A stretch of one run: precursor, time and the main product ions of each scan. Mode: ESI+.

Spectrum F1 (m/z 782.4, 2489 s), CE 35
m/z,intensidade
667.5,999
669.3,382
764.6,334
763.7,310
765.4,264
465.3,198
554.4,98
623.3,85
747.5,73
552.2,71

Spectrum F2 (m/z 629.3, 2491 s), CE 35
m/z,intensidade
611.1,999
610.2,98
496.1,92
593.3,86
601.4,77
609.1,74
534.9,72
612.2,72
514.2,70
516.2,69

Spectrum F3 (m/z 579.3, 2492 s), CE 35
m/z,intensidade
561.2,999
551.2,347
480.3,154
462.2,104
485.0,96
352.0,92
534.2,79
543.2,78
253.1,76
464.4,73

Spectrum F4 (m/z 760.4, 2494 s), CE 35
m/z,intensidade
629.3,999
611.2,609
742.4,220
741.6,112
496.1,77
383.2,55
530.1,55
601.2,38
593.3,36

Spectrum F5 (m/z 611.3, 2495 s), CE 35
m/z,intensidade
593.3,999
592.6,886
496.3,654
383.1,454
594.2,326
567.0,269
516.9,266
497.1,251
328.1,238
495.5,208

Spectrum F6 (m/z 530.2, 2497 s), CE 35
m/z,intensidade
512.1,999
316.1,447
513.2,316
511.3,251
215.0,162
328.2,157
203.1,139
487.0,123
494.2,117
416.9,115

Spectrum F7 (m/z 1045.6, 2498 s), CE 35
m/z,intensidade
1027.6,999
1028.7,310
1001.6,247
1015.5,171
1026.7,150
1009.8,109
758.5,95
741.4,89
909.0,75
1010.6,72

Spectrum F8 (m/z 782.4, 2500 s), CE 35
m/z,intensidade
667.5,999
763.8,424
669.3,347
765.5,258
764.5,251
465.2,220
554.3,95
746.1,92
623.3,82
722.7,76

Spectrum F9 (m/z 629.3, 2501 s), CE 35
m/z,intensidade
611.2,999
534.9,135
593.0,130
610.4,117
515.0,94
601.2,80
585.1,78
496.2,74
583.2,70
584.4,66

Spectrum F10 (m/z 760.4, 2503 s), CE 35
m/z,intensidade
629.3,999
611.2,643
742.4,219
496.0,70
741.4,67
530.2,56
724.4,45
601.2,38
593.2,36
700.8,32

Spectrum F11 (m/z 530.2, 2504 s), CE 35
m/z,intensidade
512.2,999
511.4,409
316.2,393
513.1,369
493.9,213
328.1,168
203.0,143
486.9,122
215.0,116
417.1,114

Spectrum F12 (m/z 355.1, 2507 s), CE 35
m/z,intensidade
267.0,999
337.1,391
336.3,128
291.0,97
285.0,74
339.3,47
354.9,46
311.2,42
338.1,37
314.1,33

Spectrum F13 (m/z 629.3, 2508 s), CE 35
m/z,intensidade
611.2,999
610.6,390
593.0,239
534.9,179
515.1,158
609.5,136
601.3,125
608.7,120
585.1,115
612.2,112

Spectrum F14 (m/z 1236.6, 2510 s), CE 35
m/z,intensidade
1218.7,999
1218.0,524
1131.7,294
1009.7,270
1008.6,236
579.4,200
1121.5,193
991.7,151
1200.7,149
1108.7,134

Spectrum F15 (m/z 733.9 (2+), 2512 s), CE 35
m/z,intensidade
668.4,999
659.3,468
618.8,229
575.3,184
654.4,159
1034.6,154
715.4,153
579.3,146
921.4,124
645.7,121

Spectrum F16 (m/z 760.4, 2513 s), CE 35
m/z,intensidade
629.2,999
611.3,644
742.4,255
741.6,200
593.2,64
496.1,63
530.1,57
601.2,54
383.2,41
716.3,32

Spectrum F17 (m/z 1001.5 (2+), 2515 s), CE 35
m/z,intensidade
829.7,999
932.5,926
1045.7,904
1187.8,826
944.1,665
944.8,433
1300.8,390
983.5,382
845.6,334
758.5,290

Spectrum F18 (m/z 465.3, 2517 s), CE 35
m/z,intensidade
447.2,999
437.3,599
446.6,389
352.2,206
380.3,199
419.3,138
371.0,108
421.2,106
448.2,99
362.3,99

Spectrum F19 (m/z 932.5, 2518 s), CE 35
m/z,intensidade
914.6,999
902.5,500
915.6,323
888.5,320
913.9,314
741.5,207
758.6,181
884.5,170
913.3,116
895.9,114

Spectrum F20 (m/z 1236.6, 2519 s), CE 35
m/z,intensidade
1218.6,999
1131.6,423
991.7,256
579.4,235
1217.7,231
1034.5,202
1009.4,183
1121.8,157
1008.5,140
921.4,137

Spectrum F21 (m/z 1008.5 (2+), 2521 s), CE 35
m/z,intensidade
951.3,999
837.3,561
836.6,558
932.6,545
1045.6,543
1201.7,529
971.6,409
758.5,276
933.6,255
1202.8,248

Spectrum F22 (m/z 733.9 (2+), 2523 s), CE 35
m/z,intensidade
668.4,999
659.4,559
619.1,252
654.5,232
716.1,201
575.4,191
579.3,163
715.1,150
1034.7,124
609.8,118

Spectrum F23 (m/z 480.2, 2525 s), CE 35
m/z,intensidade
462.1,999
253.0,959
352.1,721
452.2,455
365.2,233
461.2,215
381.2,193
435.3,174
463.1,167
235.0,164

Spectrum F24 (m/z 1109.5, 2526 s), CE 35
m/z,intensidade
1091.6,999
1090.6,508
644.4,450
1092.6,427
938.5,333
645.4,325
882.4,235
465.3,228
1073.5,179
823.3,177

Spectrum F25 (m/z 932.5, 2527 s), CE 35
m/z,intensidade
914.6,999
915.6,480
902.5,423
888.7,341
758.5,224
914.0,195
896.1,160
741.5,151
872.8,137
913.3,129

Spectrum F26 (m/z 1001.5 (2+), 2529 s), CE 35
m/z,intensidade
944.4,999
1045.7,947
932.6,829
1187.8,825
982.7,557
829.5,552
984.3,466
758.6,413
830.2,358
933.7,348

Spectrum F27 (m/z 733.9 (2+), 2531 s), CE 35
m/z,intensidade
668.5,999
659.3,378
654.4,207
618.9,194
715.2,181
716.1,176
575.3,175
579.2,161
645.5,114
620.4,113

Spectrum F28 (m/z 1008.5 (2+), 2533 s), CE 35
m/z,intensidade
836.7,999
951.3,895
1045.6,583
932.5,540
971.5,517
1201.7,515
990.6,293
1084.6,292
758.5,239
989.6,190

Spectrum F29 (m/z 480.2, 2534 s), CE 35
m/z,intensidade
462.1,999
253.1,874
352.2,555
452.2,420
365.1,223
463.1,211
381.3,194
435.2,152
461.2,139
235.1,130

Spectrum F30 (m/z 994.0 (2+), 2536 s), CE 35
m/z,intensidade
976.5,999
919.1,894
1472.9,826
1385.8,799
928.0,767
1454.6,492
977.5,491
910.0,465
1299.0,389
515.3,358

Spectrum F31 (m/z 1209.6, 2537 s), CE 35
m/z,intensidade
1192.7,999
1191.6,837
1165.6,345
1166.7,291
1193.7,139
1174.5,139
1181.6,132
1164.0,75
1182.7,66
1175.7,60

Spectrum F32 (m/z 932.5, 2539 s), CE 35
m/z,intensidade
914.4,999
915.4,490
902.6,333
888.5,310
913.6,213
896.0,200
817.8,174
810.0,154
870.4,118
758.3,114

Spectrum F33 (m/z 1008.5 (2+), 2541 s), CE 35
m/z,intensidade
836.7,999
1045.6,837
932.5,825
951.1,731
1201.7,706
990.8,639
971.6,497
951.7,492
1084.6,382
758.5,366

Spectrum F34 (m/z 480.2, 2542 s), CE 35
m/z,intensidade
462.1,999
253.0,869
352.2,681
452.2,452
461.3,287
463.0,233
381.1,172
408.2,150
365.2,146
435.2,130

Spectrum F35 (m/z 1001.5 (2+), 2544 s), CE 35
m/z,intensidade
1045.6,999
932.5,974
1187.7,807
829.6,739
944.0,711
944.7,689
983.5,635
982.6,616
984.3,559
830.2,502

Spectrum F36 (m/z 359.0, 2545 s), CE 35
m/z,intensidade
341.0,999
342.1,234
340.3,219
212.1,147
315.0,110
358.8,97
246.2,86
317.9,81
331.0,69
339.0,65

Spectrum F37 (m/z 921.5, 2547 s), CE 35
m/z,intensidade
903.6,999
902.8,637
804.5,488
806.7,435
893.5,376
793.4,371
579.2,322
884.9,209
822.5,196
876.8,176

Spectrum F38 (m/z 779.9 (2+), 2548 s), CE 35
m/z,intensidade
761.5,999
762.4,864
932.6,583
1045.6,447
758.5,386
601.6,281
657.9,277
514.4,274
666.2,252
744.1,237

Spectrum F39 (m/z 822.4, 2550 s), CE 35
m/z,intensidade
804.6,999
803.9,384
579.3,134
707.7,81
785.8,44
801.9,39
784.2,38
786.5,35
596.3,32
676.5,30

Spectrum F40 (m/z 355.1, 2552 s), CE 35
m/z,intensidade
267.0,999
336.9,501
284.9,124
291.1,98
311.0,82
327.1,44
334.9,40
241.1,38
355.0,36
338.0,32

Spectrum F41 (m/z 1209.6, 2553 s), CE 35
m/z,intensidade
1191.7,999
1165.6,572
1192.6,420
1191.0,323
1173.3,149
1108.6,124
1174.3,124
1165.0,107
1148.8,85
1148.0,79

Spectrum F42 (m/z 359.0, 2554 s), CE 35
m/z,intensidade
341.0,999
340.3,245
342.1,152
212.2,108
246.1,92
315.1,90
331.1,73
245.1,55
211.5,54
323.1,54

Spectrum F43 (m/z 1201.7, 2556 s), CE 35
m/z,intensidade
1183.8,999
1184.8,421
1141.6,344
1171.7,275
1157.7,251
1027.6,223
1045.7,222
1182.9,220
758.6,201
940.6,192

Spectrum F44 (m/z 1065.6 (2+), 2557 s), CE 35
m/z,intensidade
951.4,999
837.3,522
1045.7,508
1046.8,453
932.5,410
836.6,388
1201.8,363
1047.8,308
1197.6,282
1202.9,256

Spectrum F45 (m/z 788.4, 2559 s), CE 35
m/z,intensidade
657.2,999
639.4,627
769.7,413
770.6,349
638.8,193
752.1,129
674.0,122
411.2,116
756.2,110
471.1,106

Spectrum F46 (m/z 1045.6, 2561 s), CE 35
m/z,intensidade
1027.6,999
1028.6,533
1015.6,348
1001.5,315
758.5,255
1026.7,227
1010.8,166
930.9,163
1009.4,154
741.3,131

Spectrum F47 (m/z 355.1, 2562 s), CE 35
m/z,intensidade
267.0,999
336.9,548
284.9,195
291.1,69
339.1,62
311.0,50
338.0,38
314.0,35
354.9,31
295.4,30

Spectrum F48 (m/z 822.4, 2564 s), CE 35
m/z,intensidade
804.5,999
803.7,199
579.4,114
707.4,77
786.2,54
708.3,41
802.0,34
785.2,34
480.3,33
777.0,32

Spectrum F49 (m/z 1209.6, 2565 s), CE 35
m/z,intensidade
1192.7,999
1191.7,944
1165.6,525
1166.7,399
1193.6,221
1174.6,191
1173.7,125
1175.6,117
1108.6,112
1181.5,104

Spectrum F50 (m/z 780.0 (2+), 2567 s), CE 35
m/z,intensidade
762.0,999
762.6,824
932.6,672
1045.6,526
761.3,519
666.0,473
514.4,470
744.0,393
763.6,368
758.3,343

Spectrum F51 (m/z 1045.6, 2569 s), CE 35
m/z,intensidade
1027.7,999
1001.5,338
1028.6,329
1015.5,232
1026.8,219
758.7,181
1009.8,162
1008.6,160
983.2,106
1022.7,83

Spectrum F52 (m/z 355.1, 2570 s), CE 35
m/z,intensidade
266.9,999
337.0,436
285.0,117
291.1,101
336.2,87
311.0,75
338.9,59
327.2,54
354.9,40
338.0,38

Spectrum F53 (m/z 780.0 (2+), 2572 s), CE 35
m/z,intensidade
762.3,999
761.3,790
932.5,403
666.0,297
1045.6,297
514.5,283
763.3,258
758.5,242
771.0,235
658.0,227

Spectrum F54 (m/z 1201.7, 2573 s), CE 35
m/z,intensidade
1183.7,999
1141.6,516
1184.6,435
1171.7,312
1045.6,304
826.4,245
1157.8,230
1166.8,185
1027.7,179
1124.2,147

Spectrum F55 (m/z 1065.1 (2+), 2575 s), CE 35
m/z,intensidade
1045.7,999
951.2,977
836.9,920
932.7,533
1047.8,486
1201.8,458
1046.9,406
1197.8,290
942.9,268
1202.9,261

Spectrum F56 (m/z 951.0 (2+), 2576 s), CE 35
m/z,intensidade
836.7,999
932.7,884
933.6,519
1045.6,262
856.6,259
1201.7,251
915.0,227
758.6,191
906.6,171
932.0,145

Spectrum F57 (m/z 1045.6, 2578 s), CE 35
m/z,intensidade
1027.5,999
1028.6,314
1001.8,216
1015.7,204
1009.6,109
1008.8,96
758.7,82
997.7,80
1001.1,72
993.6,69

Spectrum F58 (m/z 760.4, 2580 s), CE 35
m/z,intensidade
742.1,999
629.2,860
611.2,456
741.1,152
646.1,151
724.1,145
701.1,116
700.5,89
680.8,74
739.6,73

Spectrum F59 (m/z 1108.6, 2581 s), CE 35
m/z,intensidade
1091.5,999
1090.4,760
644.4,552
1089.3,334
882.4,310
763.5,281
994.2,229
1080.5,228
627.4,207
944.2,186

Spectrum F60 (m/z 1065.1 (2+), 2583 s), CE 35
m/z,intensidade
951.3,999
1046.6,618
1045.7,547
1201.7,442
836.7,415
932.6,382
1047.5,373
1028.3,333
780.1,246
942.8,233

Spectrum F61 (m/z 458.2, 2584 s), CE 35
m/z,intensidade
440.1,999
441.1,433
430.1,409
345.2,386
439.3,216
423.2,205
414.1,163
422.1,120
415.1,113
228.9,107

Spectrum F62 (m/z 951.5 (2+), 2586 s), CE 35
m/z,intensidade
836.9,999
932.8,744
933.8,461
1045.6,458
1201.8,398
1046.6,283
856.5,270
837.7,255
857.5,254
758.5,228

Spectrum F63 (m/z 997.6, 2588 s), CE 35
m/z,intensidade
625.3,999
496.1,939
979.6,483
738.5,339
397.2,322
978.3,229
979.0,191
468.1,181
968.4,161
502.5,157

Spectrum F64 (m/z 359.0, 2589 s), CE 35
m/z,intensidade
341.0,999
340.2,206
342.0,126
315.0,105
212.0,102
338.9,84
331.0,70
270.1,63
246.1,61
323.2,55

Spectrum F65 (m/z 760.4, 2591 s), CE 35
m/z,intensidade
629.2,999
742.4,862
741.6,778
611.3,681
724.0,400
645.8,276
700.8,246
743.3,191
713.9,130
740.2,123

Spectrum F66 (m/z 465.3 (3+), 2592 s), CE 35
m/z,intensidade
447.1,999
437.3,357
419.2,144
446.5,123
421.2,115
380.3,99
429.1,96
352.2,86
445.1,85
448.0,79

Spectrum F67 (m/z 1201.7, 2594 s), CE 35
m/z,intensidade
1183.8,999
1141.6,387
1157.8,302
1171.7,232
1182.7,201
940.5,134
1045.5,128
845.7,127
1153.6,121
1166.9,116

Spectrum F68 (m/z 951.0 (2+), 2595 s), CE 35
m/z,intensidade
932.9,999
836.7,888
1045.6,420
856.6,306
1201.7,287
932.1,273
758.6,218
933.8,199
915.3,151
601.4,135

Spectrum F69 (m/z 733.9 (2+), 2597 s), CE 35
m/z,intensidade
668.5,999
716.1,526
659.5,493
715.2,449
619.1,356
620.1,215
1034.6,197
654.6,186
696.9,172
579.3,167

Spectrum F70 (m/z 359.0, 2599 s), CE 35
m/z,intensidade
341.0,999
340.3,161
342.1,116
317.8,114
315.0,112
323.0,73
212.1,62
358.9,62
331.2,50
327.0,49

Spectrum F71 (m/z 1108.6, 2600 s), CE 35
m/z,intensidade
1090.6,999
1091.5,950
644.4,842
823.5,413
1089.6,392
627.2,381
763.4,356
1045.5,280
465.4,264
993.9,246

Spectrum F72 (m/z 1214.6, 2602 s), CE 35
m/z,intensidade
1196.6,999
1195.7,525
658.5,231
987.5,201
1081.5,196
1186.6,181
1178.5,181
984.7,169
1012.6,141
1156.3,137

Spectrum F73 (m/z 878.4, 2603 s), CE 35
m/z,intensidade
859.6,999
860.6,925
861.5,820
763.8,515
850.5,500
765.2,487
842.2,399
833.3,234
818.8,218
858.0,207

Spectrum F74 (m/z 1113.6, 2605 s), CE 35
m/z,intensidade
959.0,999
1095.0,898
1032.7,422
1045.8,420
951.5,408
1094.2,397
1093.2,389
953.6,369
1053.4,347
1009.1,329

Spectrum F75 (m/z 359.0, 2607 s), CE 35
m/z,intensidade
341.0,999
340.3,192
342.1,108
314.9,82
212.2,79
265.1,64
245.2,58
339.1,56
358.8,53
331.3,51

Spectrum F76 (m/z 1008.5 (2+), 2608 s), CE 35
m/z,intensidade
951.8,999
836.7,897
932.5,681
951.0,593
1045.6,564
1201.7,481
990.7,415
971.5,397
991.7,368
1084.5,343

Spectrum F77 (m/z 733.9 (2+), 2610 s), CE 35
m/z,intensidade
668.5,999
716.2,883
715.3,841
659.5,694
654.5,453
618.9,392
620.2,391
698.1,301
714.4,292
713.3,275

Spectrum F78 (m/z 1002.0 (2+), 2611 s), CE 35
m/z,intensidade
932.6,999
829.7,739
983.3,608
944.6,606
1187.7,598
984.1,596
943.9,540
1045.6,523
758.3,428
1188.7,387

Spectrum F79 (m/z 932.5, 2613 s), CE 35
m/z,intensidade
914.4,999
915.4,377
817.9,247
902.8,234
913.5,200
911.6,176
896.7,167
895.9,151
837.8,151
888.3,142

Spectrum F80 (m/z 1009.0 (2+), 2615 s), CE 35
m/z,intensidade
836.9,999
951.4,878
932.5,630
1201.8,514
971.4,475
1045.7,459
991.1,390
1084.6,328
933.6,298
952.3,289

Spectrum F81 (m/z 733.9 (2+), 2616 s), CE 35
m/z,intensidade
715.4,999
716.1,644
668.4,623
618.8,619
619.7,339
659.3,302
688.0,257
654.4,216
698.0,187
714.1,175

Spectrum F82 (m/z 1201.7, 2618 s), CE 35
m/z,intensidade
1183.9,999
1184.8,372
1171.7,354
1124.6,296
1141.9,271
1157.8,228
1045.4,227
1182.9,192
951.3,155
837.0,154

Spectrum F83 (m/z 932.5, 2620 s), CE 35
m/z,intensidade
914.1,999
914.9,544
915.6,422
902.5,382
818.1,271
888.8,259
795.8,216
872.9,209
895.8,186
913.2,186

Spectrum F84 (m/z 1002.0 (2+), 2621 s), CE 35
m/z,intensidade
983.5,999
944.4,975
1045.8,764
829.6,685
1187.8,576
984.6,490
932.6,362
845.5,250
933.7,232
594.7,227

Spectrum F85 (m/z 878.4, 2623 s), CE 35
m/z,intensidade
860.6,999
861.5,986
850.4,624
859.8,509
763.9,402
765.5,350
843.5,223
841.9,208
764.8,201
833.7,190

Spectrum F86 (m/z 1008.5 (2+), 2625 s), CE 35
m/z,intensidade
951.4,999
971.5,704
1045.5,597
932.6,574
836.5,531
837.1,496
990.7,489
1201.6,376
989.7,349
758.7,318

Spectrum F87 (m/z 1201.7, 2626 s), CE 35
m/z,intensidade
1183.8,999
1141.7,579
1183.1,463
1184.7,450
1171.6,341
1044.7,280
1045.6,260
1157.1,237
1027.7,218
845.5,214

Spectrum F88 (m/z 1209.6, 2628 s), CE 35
m/z,intensidade
1191.7,999
1165.6,420
1192.7,171
1190.6,122
1174.6,112
1182.0,105
1173.6,103
1148.8,102
1147.6,68
1108.2,65

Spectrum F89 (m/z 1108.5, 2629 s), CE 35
m/z,intensidade
1091.6,999
644.2,442
1090.5,388
993.7,283
1089.7,265
882.2,218
781.4,197
1080.6,194
1057.3,156
937.5,133

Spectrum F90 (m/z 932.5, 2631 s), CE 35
m/z,intensidade
914.6,999
913.8,827
915.5,410
818.0,393
895.6,330
902.5,299
758.6,290
888.4,285
896.5,157
870.5,135

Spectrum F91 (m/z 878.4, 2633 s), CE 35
m/z,intensidade
861.5,999
859.8,698
860.6,618
850.4,594
765.4,518
843.4,229
764.3,221
833.5,219
842.0,177
763.4,175

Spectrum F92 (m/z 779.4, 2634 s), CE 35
m/z,intensidade
762.5,999
761.4,902
760.7,500
666.3,379
664.3,353
551.3,302
665.0,234
751.3,220
744.3,220
743.0,206

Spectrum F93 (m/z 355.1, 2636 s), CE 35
m/z,intensidade
267.0,999
337.0,344
284.9,163
336.3,112
354.9,66
291.0,63
311.0,48
339.0,46
338.1,41
335.0,39

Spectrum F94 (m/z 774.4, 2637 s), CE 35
m/z,intensidade
629.3,999
755.9,976
611.2,640
659.8,231
756.8,217
753.7,215
714.8,206
638.0,161
737.8,160
729.6,141

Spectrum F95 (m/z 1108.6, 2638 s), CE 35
m/z,intensidade
1091.6,999
644.3,724
1090.8,648
1090.1,575
1089.4,501
993.9,351
1063.9,313
882.3,304
1045.6,274
1021.5,240

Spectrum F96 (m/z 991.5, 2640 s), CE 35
m/z,intensidade
974.5,999
973.3,959
878.3,494
963.4,383
946.4,372
876.8,345
927.7,322
972.1,250
972.7,230
955.0,227

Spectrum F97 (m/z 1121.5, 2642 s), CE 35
m/z,intensidade
1103.6,999
1104.6,388
425.3,156
1085.6,144
1091.6,132
1102.6,100
1086.6,94
1056.5,77
977.6,75
1007.6,64

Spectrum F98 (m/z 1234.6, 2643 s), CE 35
m/z,intensidade
1216.6,999
1217.3,262
1218.0,172
1199.0,161
1198.2,142
977.2,132
1064.6,130
425.3,93
634.4,91
1199.9,81

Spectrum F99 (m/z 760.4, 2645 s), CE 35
m/z,intensidade
611.3,999
629.3,991
742.2,704
741.3,236
628.6,216
724.2,175
645.8,173
743.3,124
530.1,118
383.2,112

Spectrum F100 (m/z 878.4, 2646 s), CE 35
m/z,intensidade
860.6,999
861.4,976
765.5,630
850.6,615
859.9,605
763.5,250
833.5,212
859.2,188
834.6,186
664.5,173

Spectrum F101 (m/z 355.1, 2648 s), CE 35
m/z,intensidade
267.0,999
337.0,301
285.0,99
336.3,87
355.0,57
291.2,46
338.0,39
311.1,37
313.6,31

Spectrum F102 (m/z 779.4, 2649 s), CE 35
m/z,intensidade
761.1,999
762.3,555
666.3,273
751.5,248
742.8,246
664.4,203
551.3,193
758.8,172
733.0,139
665.2,128

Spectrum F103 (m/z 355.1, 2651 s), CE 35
m/z,intensidade
267.0,999
336.9,422
284.8,123
291.0,70
337.9,44
335.1,41
339.0,39

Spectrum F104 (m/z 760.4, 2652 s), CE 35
m/z,intensidade
742.1,999
629.3,742
611.3,644
645.9,199
724.0,155
741.3,135
713.9,115
700.8,97
743.1,88
716.3,84

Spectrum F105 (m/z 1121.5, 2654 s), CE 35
m/z,intensidade
1103.6,999
1104.5,405
1102.6,403
1085.5,175
1084.7,173
1007.0,165
1099.1,146
1086.4,134
425.4,120
1091.3,119

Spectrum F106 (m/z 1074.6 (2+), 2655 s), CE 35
m/z,intensidade
1056.4,999
1041.6,938
1055.6,515
1043.3,452
1027.8,421
1420.9,401
1057.3,358
1042.3,350
1038.2,339
994.2,334

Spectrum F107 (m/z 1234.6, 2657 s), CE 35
m/z,intensidade
1216.8,999
1215.9,552
1212.3,344
1217.8,246
1205.9,233
1188.8,206
1203.3,154
1202.5,143
1198.4,135
1197.4,132

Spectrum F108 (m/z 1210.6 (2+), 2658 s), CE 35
m/z,intensidade
1191.7,999
1135.5,853
1192.6,795
1193.4,439
1904.8,363
1165.7,353
1184.7,301
1127.1,259
1144.0,244
1126.3,240

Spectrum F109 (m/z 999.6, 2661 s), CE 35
m/z,intensidade
641.2,999
542.0,664
754.3,410
413.2,220
342.2,96
981.7,72
980.8,65
458.4,47
658.4,42
885.0,33

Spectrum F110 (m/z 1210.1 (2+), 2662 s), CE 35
m/z,intensidade
1192.6,999
1191.6,463
1135.6,396
1126.9,307
1144.4,286
1193.7,254
1165.8,236
1905.1,212
1888.0,188
1173.5,170

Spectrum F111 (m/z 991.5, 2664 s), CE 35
m/z,intensidade
973.6,999
974.7,636
878.6,480
972.7,378
877.6,230
963.2,224
964.0,187
961.2,180
971.0,151
892.6,130

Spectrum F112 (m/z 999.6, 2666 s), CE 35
m/z,intensidade
641.1,999
542.2,652
754.3,342
413.1,221
342.0,112
981.5,73
623.2,46
524.3,42
359.4,38
458.4,34

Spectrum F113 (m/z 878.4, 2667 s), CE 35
m/z,intensidade
861.4,999
859.9,684
850.6,491
765.2,489
860.6,483
833.3,268
842.1,238
763.7,181
747.0,163
832.0,152

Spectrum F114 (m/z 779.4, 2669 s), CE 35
m/z,intensidade
761.5,999
762.5,965
760.7,756
666.4,521
751.5,418
664.5,388
551.3,339
743.1,312
480.4,310
534.3,233

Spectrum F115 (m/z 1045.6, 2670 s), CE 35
m/z,intensidade
1027.7,999
1015.7,324
1001.5,310
1026.5,277
1027.1,262
1028.7,209
931.1,193
758.7,179
767.4,178
974.0,176

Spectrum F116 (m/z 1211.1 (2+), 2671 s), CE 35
m/z,intensidade
1192.5,999
1193.5,440
1166.6,216
1174.8,206
1144.2,179
1135.3,156
1127.3,152
1129.8,130
1144.9,121
1109.4,106

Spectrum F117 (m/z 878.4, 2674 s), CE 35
m/z,intensidade
861.4,999
860.4,839
850.5,565
765.4,564
833.4,190
859.6,187
843.4,143
761.4,139
779.4,127
664.5,112

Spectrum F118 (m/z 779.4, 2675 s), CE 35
m/z,intensidade
762.5,999
761.6,840
664.4,662
666.4,517
760.9,447
551.2,421
751.5,373
480.2,270
744.3,231
734.4,207

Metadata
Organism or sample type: Homo sapiens
Acquired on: Thermo LTQ XL
Sample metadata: material: sweat; treatment: exercise on treadmill; method: gel loaded with 175ug_Peptide; fraction: gel slice 10; chromatography: Reversed phase; Easy-Spray PepMap 50µm x 150µm, 100Å, 2µm
Project: The in-gel proteomic characterization of exercise-induced sweat - (part III)
Accession: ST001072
